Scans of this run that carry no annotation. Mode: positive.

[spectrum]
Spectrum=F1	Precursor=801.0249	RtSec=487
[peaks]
780.5476; 100
780.5555; 80
801.0289; 65
780.5634; 50
780.5713; 45
801.0209; 30
780.5239; 20
780.5082; 15

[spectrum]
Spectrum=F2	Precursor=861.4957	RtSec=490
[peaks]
861.5031; 100
601.5186; 26
783.5541; 26
803.5297; 26
841.6223; 13

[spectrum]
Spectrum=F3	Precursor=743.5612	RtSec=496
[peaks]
571.5568; 100
743.5524; 68
571.5399; 65
743.5601; 56
571.5264; 52
571.5196; 30
571.5770; 30
570.5674; 9

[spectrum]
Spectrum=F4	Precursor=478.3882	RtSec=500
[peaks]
478.3831; 100
88.1117; 61
88.1144; 33
88.1078; 22
88.1184; 17
88.1210; 17
297.2261; 11

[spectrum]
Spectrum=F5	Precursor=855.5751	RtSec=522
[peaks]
855.5627; 100
855.5792; 88
807.5681; 88
578.5324; 81
807.5520; 49
838.5471; 44
578.5188; 38
807.5881; 32

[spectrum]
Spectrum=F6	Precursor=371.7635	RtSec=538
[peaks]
371.7670; 100
371.7616; 45
355.1059; 9
362.7588; 9
59.0601; 4

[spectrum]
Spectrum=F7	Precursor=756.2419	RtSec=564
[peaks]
184.0743; 100
754.2421; 100
125.0014; 50
184.0954; 50
185.1205; 50
315.9922; 50
653.9437; 50
703.4086; 50
721.5900; 50
730.6168; 50

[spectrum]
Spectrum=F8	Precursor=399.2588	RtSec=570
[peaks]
399.2623; 100
399.2567; 60
319.2002; 40
319.1850; 35
319.1951; 30
320.1955; 25
320.2031; 25

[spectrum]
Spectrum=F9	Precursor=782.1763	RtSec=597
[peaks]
184.0720; 100
722.4633; 100
758.5438; 100
768.5618; 100

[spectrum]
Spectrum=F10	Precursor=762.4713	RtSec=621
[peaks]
762.4669; 100
762.4747; 100
725.5232; 33

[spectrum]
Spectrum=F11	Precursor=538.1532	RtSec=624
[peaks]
538.1585; 100
521.1335; 10
207.0284; 7
281.0565; 7
282.0594; 7
505.0869; 7
521.1174; 7

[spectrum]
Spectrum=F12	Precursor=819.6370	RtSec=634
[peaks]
819.6292; 100
819.6373; 85
819.6454; 61
761.5779; 53
761.5857; 41
761.5935; 35
761.5701; 35
761.6091; 23
761.6169; 14
817.0748; 9

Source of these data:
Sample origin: Homo sapiens
Preparation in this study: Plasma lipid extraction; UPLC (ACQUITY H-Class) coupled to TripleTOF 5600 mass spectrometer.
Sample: material: plasma; clinical group: healthy control
Data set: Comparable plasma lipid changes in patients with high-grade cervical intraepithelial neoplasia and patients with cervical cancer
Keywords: Cervical cancer, Lipid metabolism
MassIVE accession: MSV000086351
